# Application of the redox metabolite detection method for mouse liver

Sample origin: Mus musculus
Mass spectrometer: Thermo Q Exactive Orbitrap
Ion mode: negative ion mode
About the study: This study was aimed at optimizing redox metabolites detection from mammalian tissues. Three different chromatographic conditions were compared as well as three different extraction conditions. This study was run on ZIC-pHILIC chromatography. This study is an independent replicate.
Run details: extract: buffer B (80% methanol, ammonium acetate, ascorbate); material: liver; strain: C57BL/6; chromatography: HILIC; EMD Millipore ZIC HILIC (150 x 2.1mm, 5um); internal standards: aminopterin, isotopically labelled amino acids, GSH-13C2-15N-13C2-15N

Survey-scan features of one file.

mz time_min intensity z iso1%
94.978 7.23 2.0e4 - -
166.015 7.23 1.9e4 - -
313.931 7.23 1.8e4 - -
785.158 7.26 8.1e4 - -
156.943 7.26 7.9e4 - -
254.698 7.26 4.3e4 - -
233.029 7.26 3.0e4 - -
72.970 7.26 2.9e4 - -
165.997 7.26 2.4e4 - -
122.968 7.28 1.2e5 - -
189.997 7.28 1.0e5 - -
302.055 7.28 4.4e4 - -
207.997 7.28 3.8e4 - -
253.002 7.28 3.7e4 - -
170.997 7.28 2.7e4 - -
828.118 7.28 2.6e4 - -
244.985 7.28 2.6e4 - -
187.061 7.28 2.5e4 - -
313.165 7.28 2.0e4 - -
455.098 7.28 1.8e4 - -
304.981 7.31 6.7e4 - -
135.945 7.31 2.7e4 - -
277.057 7.31 2.6e4 - -
157.051 7.31 2.3e4 - -
114.020 7.31 2.3e4 - -
191.108 7.31 2.2e4 - -
303.985 7.31 2.0e4 - -
94.984 7.31 2.0e4 - -
119.035 7.31 1.9e4 - -
311.296 7.31 1.8e4 - -
77.970 7.31 1.8e4 - -
101.024 7.33 1.2e5 - -
107.024 7.33 3.1e4 - -
105.023 7.33 2.4e4 - -
72.993 7.33 1.8e4 - -
223.077 7.36 1.8e4 - -
286.970 7.38 4.2e4 - -
292.544 7.38 7.5e4 - -
145.014 7.38 6.8e4 - -
137.987 7.38 2.9e4 - -
608.079 7.38 2.8e4 - -
199.134 7.38 2.4e4 - -
149.046 7.38 2.4e4 - -
180.990 7.38 1.8e4 - -
112.999 7.38 1.8e4 - -
170.082 7.38 1.8e4 - -
96.977 7.41 9.4e4 - -
87.009 7.41 7.1e4 - -
120.070 7.41 5.7e4 - -
306.986 7.41 4.7e4 - -
195.051 7.41 3.5e4 - -
276.932 7.41 3.4e4 - -
257.982 7.41 3.3e4 - -
149.995 7.41 3.0e4 - -
220.887 7.41 3.0e4 - -
451.042 7.41 2.7e4 - -
92.025 7.41 2.6e4 - -
163.040 7.41 2.5e4 - -
267.109 7.41 2.5e4 - -
163.908 7.41 2.3e4 - -
86.025 7.41 2.0e4 - -
180.034 7.41 1.9e4 - -
141.056 7.41 1.8e4 - -
265.074 7.43 3.8e4 - -
348.006 7.43 2.5e4 - -
218.023 7.43 2.3e4 - -
202.049 7.46 1.1e5 - -
305.051 7.46 5.2e4 - -
587.100 7.46 3.8e4 - -
166.958 7.46 2.2e4 - -
107.934 7.46 2.1e4 - -
235.134 7.46 1.8e4 - -
190.094 7.48 1.3e5 - -
242.041 7.48 6.2e4 - -
350.073 7.48 3.1e4 - -
127.004 7.48 2.8e4 - -
115.059 7.48 2.7e4 - -
323.987 7.48 2.1e4 - -
151.061 7.51 1.3e5 - -
308.013 7.51 3.9e4 - -
262.908 7.51 3.8e4 - -
306.985 7.51 2.4e4 - -
201.077 7.51 2.3e4 - -
168.078 7.51 2.1e4 - -
211.134 7.51 2.0e4 - -
149.061 7.51 1.9e4 - -
145.087 7.51 1.8e4 - -
151.997 7.51 1.8e4 - -
156.943 7.53 8.2e4 - -
130.015 7.53 8.0e4 - -
245.078 7.53 4.1e4 - -
173.958 7.53 3.8e4 - -
187.109 7.53 2.6e4 - -
258.015 7.53 2.1e4 - -
257.925 7.53 1.8e4 - -
221.118 7.53 1.8e4 - -
154.948 7.56 1.3e5 - -
222.915 7.56 7.6e4 - -
190.036 7.56 6.5e4 - -
300.040 7.56 5.1e4 - -
180.958 7.56 2.9e4 - -
169.850 7.56 2.2e4 - -
280.207 7.56 2.0e4 - -
159.103 7.56 1.9e4 - -
216.099 7.58 5.7e4 - -
212.076 7.58 3.3e4 - -
261.025 7.58 2.6e4 - -
417.146 7.58 1.9e4 - -
220.936 7.61 3.3e4 - -
246.930 7.61 2.7e4 - -
236.174 7.61 1.8e4 - -
232.925 7.63 6.0e4 - -
328.879 7.63 3.4e4 - -
257.987 7.63 3.4e4 - -
80.012 7.63 2.4e4 - -
197.958 7.63 1.9e4 - -
146.966 7.66 1.1e5 - -
364.991 7.66 1.1e5 - -
156.943 7.66 8.6e4 - -
306.986 7.66 7.0e4 - -
257.981 7.66 6.6e4 - -
220.147 7.66 3.6e4 - -
287.052 7.66 2.3e4 - -
74.994 7.66 2.2e4 - -
166.958 7.66 1.9e4 - -
111.020 7.68 4.4e4 - -
80.917 7.68 4.2e4 - -
136.974 7.68 3.2e4 - -
221.182 7.68 2.6e4 - -
141.056 7.68 2.1e4 - -
191.108 7.68 2.0e4 - -
294.967 7.68 2.0e4 - -
123.045 7.68 1.9e4 - -
112.999 7.68 1.8e4 - -
416.143 7.71 6.5e4 - -
78.919 7.71 4.0e4 - -
133.014 7.71 3.5e4 - -
328.925 7.71 1.8e4 - -
126.020 7.71 1.8e4 - -
189.003 7.73 1.3e5 - -
228.995 7.73 5.8e4 - -
296.053 7.73 2.7e4 - -
159.103 7.73 1.9e4 - -
270.946 7.73 1.8e4 - -
208.935 7.76 1.1e5 - -
226.997 7.76 9.4e4 - -
142.999 7.76 8.0e4 - -
210.932 7.76 5.2e4 - -
286.912 7.76 3.5e4 - -
170.833 7.76 3.5e4 - -
164.981 7.76 3.0e4 - -
272.054 7.76 2.9e4 - -
452.119 7.76 2.8e4 - -
246.898 7.76 2.6e4 - -
178.815 7.76 2.3e4 - -
149.995 7.76 2.2e4 - -
288.909 7.76 2.1e4 - -
262.153 7.76 1.9e4 - -
192.103 7.76 1.9e4 - -
246.962 7.78 2.1e4 - -
163.908 7.78 8.6e4 - -
306.986 7.78 5.4e4 - -
224.980 7.78 5.0e4 - -
298.943 7.78 4.8e4 - -
180.926 7.78 4.6e4 - -
105.989 7.78 4.5e4 - -
369.099 7.78 4.1e4 - -
154.999 7.78 4.1e4 - -
215.033 7.78 4.1e4 - -
165.906 7.78 3.7e4 - -
251.999 7.78 2.7e4 - -
240.881 7.78 2.3e4 - -
105.056 7.78 2.2e4 - -
119.947 7.78 2.2e4 - -
262.872 7.78 2.0e4 - -
72.970 7.78 2.0e4 - -
311.296 7.78 1.9e4 - -
182.923 7.78 1.9e4 - -
286.891 7.78 1.9e4 - -
221.118 7.78 1.8e4 - -
92.928 7.81 3.9e4 - -
140.035 7.81 2.8e4 - -
167.028 7.81 2.5e4 - -
94.925 7.81 2.3e4 - -
249.171 7.81 2.1e4 - -
201.052 7.83 1.0e5 - -
103.004 7.83 4.8e4 - -
357.032 7.83 3.2e4 - -
330.131 7.83 3.0e4 - -
288.145 7.83 2.5e4 - -
141.067 7.83 2.3e4 - -
302.969 7.83 1.9e4 - -
321.044 7.83 1.9e4 - -
333.996 7.83 1.9e4 - -
324.058 7.85 1.9e4 - -
163.025 7.86 1.2e5 - -
134.865 7.86 9.6e4 - -
168.019 7.86 6.7e4 - -
262.976 7.86 5.5e4 - -
197.808 7.86 5.4e4 - -
